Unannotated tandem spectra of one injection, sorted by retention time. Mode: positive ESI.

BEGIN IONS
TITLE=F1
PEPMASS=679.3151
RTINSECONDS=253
110.070 8
129.104 8
184.078 4
622.026 7
679.314 100
END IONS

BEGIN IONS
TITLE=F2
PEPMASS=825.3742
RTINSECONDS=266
86.098 6
99.046 4
110.071 3
120.081 5
129.104 10
136.077 6
155.086 3
207.138 5
240.131 4
622.019 5
823.363 4
825.373 100
END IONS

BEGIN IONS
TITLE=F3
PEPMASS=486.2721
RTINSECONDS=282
135.065 7
202.107 5
484.261 11
486.273 100
END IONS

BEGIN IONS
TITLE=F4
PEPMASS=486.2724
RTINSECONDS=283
134.062 5
135.067 8
232.118 4
428.856 4
484.255 13
486.273 100
END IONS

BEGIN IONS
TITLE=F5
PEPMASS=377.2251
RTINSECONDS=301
102.093 8
123.117 12
234.178 8
284.183 4
285.141 4
302.197 4
313.211 3
331.218 10
375.211 12
377.221 100
END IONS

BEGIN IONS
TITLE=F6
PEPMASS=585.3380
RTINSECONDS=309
102.094 9
104.108 5
115.037 5
123.118 18
155.069 6
159.065 6
176.091 7
184.074 6
202.108 12
203.110 5
216.124 100
217.127 16
242.139 8
324.217 14
371.221 18
558.023 23
585.343 38
END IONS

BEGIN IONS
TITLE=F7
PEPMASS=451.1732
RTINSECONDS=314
133.065 10
451.173 100
END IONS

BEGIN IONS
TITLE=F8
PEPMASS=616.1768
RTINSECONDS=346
393.968 1
498.149 2
540.006 4
555.165 2
557.164 29
558.166 10
559.171 2
614.181 7
616.177 100
END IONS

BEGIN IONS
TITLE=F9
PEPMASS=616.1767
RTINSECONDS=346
498.156 1
540.006 4
555.172 2
557.164 34
558.021 2
558.165 13
559.172 2
614.181 7
616.177 100
END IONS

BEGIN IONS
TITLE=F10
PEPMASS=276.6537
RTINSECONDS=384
86.098 22
104.108 68
112.991 25
125.000 16
131.002 31
136.933 18
139.032 8
148.036 7
149.012 9
154.942 16
162.949 15
163.015 14
166.064 13
172.952 21
180.959 37
184.075 100
190.962 20
192.960 7
198.970 24
210.962 9
214.938 8
216.957 7
216.980 27
228.981 30
254.993 9
258.043 13
274.016 8
END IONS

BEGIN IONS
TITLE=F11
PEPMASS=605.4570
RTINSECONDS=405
93.070 5
95.086 5
104.106 6
155.007 8
184.075 100
209.095 9
245.105 5
341.308 26
342.268 5
342.309 58
343.311 15
344.316 5
419.278 8
477.228 6
495.232 4
507.229 4
543.268 5
605.454 13
END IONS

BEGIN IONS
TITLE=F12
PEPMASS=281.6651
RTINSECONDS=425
86.098 18
104.108 45
112.993 33
118.922 20
124.999 14
131.003 21
136.931 65
149.014 19
154.942 38
162.948 11
172.953 58
180.959 30
184.074 100
185.077 7
190.965 51
192.953 9
198.969 42
210.968 18
216.980 37
217.992 9
228.976 27
258.042 11
END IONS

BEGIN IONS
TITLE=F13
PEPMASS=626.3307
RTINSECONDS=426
184.074 14
283.020 4
341.305 6
441.323 7
541.012 9
622.033 5
623.033 100
623.319 4
624.035 25
END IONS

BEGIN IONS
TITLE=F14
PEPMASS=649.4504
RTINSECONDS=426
184.074 100
185.079 7
646.406 6
649.452 85
END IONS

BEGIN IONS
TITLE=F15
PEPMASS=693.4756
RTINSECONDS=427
184.074 100
185.078 4
341.302 5
511.364 4
693.478 44
END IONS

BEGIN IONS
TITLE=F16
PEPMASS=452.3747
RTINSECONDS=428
83.087 5
85.030 58
86.032 7
86.093 4
104.109 5
144.102 14
145.105 4
147.117 6
161.135 4
184.074 19
255.165 5
359.246 5
369.214 4
387.221 5
393.239 5
452.375 100
END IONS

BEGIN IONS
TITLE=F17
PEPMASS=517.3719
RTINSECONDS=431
104.107 3
184.074 6
228.978 1
294.318 1
297.279 2
341.309 1
358.666 2
461.257 1
477.237 1
479.244 1
495.235 2
506.364 2
517.373 100
END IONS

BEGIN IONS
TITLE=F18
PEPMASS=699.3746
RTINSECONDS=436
99.045 13
184.074 66
185.077 6
267.270 4
339.289 5
341.307 8
395.317 6
439.343 100
440.348 34
463.344 6
646.400 6
END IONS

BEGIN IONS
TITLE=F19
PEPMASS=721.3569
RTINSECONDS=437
184.074 100
185.077 4
265.010 5
283.020 50
341.308 5
439.345 5
461.324 22
462.326 4
535.362 5
537.381 10
539.398 6
659.350 4
719.465 5
721.355 27
END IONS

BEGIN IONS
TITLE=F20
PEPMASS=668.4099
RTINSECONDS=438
137.060 9
184.074 100
185.078 11
341.306 10
477.358 48
478.362 18
483.369 10
END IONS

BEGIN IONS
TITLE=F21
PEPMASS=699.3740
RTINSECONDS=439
184.074 100
185.077 6
339.291 7
341.305 7
395.317 6
439.344 57
440.344 17
463.342 5
646.408 7
END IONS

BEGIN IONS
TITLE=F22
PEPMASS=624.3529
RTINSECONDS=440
477.990 4
540.006 10
622.030 100
END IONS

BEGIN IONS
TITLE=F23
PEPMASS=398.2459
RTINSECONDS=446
184.073 6
337.207 9
355.219 4
398.246 100
END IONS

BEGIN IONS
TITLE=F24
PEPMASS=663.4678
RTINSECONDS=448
184.074 30
477.358 2
663.466 100
END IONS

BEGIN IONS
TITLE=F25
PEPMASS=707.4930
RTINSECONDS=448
184.074 59
185.078 4
341.303 3
660.428 4
704.482 3
707.493 100
END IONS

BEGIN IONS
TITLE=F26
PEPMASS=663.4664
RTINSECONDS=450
86.099 3
184.075 57
185.077 4
341.304 4
477.360 5
663.467 100
END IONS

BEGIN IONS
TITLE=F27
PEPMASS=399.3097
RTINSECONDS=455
175.018 1
217.106 1
311.292 1
337.202 1
351.271 1
399.309 100
END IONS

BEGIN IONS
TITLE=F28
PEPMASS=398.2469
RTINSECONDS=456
175.015 13
184.075 6
217.108 4
231.077 10
311.297 5
337.206 6
396.234 4
398.245 100
END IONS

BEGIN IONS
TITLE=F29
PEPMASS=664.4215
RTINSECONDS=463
184.074 100
185.077 8
481.390 11
664.425 12
END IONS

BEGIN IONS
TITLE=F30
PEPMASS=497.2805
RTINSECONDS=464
124.999 5
140.070 3
158.966 6
184.073 13
226.957 5
441.219 24
442.217 4
495.303 4
497.278 100
END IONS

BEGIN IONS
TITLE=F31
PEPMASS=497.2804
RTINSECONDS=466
184.074 7
322.349 4
371.263 3
385.153 2
441.217 24
442.222 5
443.232 2
495.280 2
495.372 1
497.280 100
END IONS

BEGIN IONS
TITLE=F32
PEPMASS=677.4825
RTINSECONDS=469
184.074 47
185.075 6
493.391 2
675.449 2
677.482 100
END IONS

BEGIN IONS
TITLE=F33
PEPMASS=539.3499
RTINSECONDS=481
104.110 4
184.073 6
409.285 7
497.282 9
498.285 4
521.340 2
537.322 3
539.351 100
END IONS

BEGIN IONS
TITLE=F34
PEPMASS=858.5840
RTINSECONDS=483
184.074 100
185.077 6
675.520 11
676.524 5
677.477 5
799.512 14
800.513 7
801.473 5
855.561 4
856.571 9
858.584 26
END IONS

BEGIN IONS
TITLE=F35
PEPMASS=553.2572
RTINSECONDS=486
184.077 6
369.341 4
419.185 11
420.186 3
478.343 3
550.632 2
551.357 5
553.258 100
END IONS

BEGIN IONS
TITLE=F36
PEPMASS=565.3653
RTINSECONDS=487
95.086 1
104.106 1
184.075 1
368.355 1
426.338 1
435.306 4
491.290 2
547.352 2
563.313 1
563.373 2
565.367 100
END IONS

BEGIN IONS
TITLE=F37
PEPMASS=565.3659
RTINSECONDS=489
104.108 4
184.074 4
478.323 7
563.383 5
565.367 100
END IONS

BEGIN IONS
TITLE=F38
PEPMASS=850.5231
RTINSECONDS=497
86.098 12
146.981 7
184.075 56
185.077 5
665.461 5
667.457 100
668.460 43
669.469 51
670.476 17
671.487 12
789.461 4
791.449 98
792.453 48
793.463 75
794.465 29
795.478 20
796.485 4
848.524 6
850.523 93
END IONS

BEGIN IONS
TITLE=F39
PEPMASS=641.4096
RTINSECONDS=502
184.076 1
283.264 1
638.388 3
638.467 3
639.394 24
641.408 100
END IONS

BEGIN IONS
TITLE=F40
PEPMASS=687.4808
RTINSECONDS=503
184.075 13
317.210 4
335.223 6
391.246 4
685.465 93
685.966 29
687.482 100
END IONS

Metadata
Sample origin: Mus musculus
MS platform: impact
Preparation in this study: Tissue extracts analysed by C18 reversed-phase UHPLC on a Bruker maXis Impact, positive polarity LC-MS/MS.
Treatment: Trichomonas colonization
Method: C18 RP-UHPLC positive maXis Impact
Material: uterus
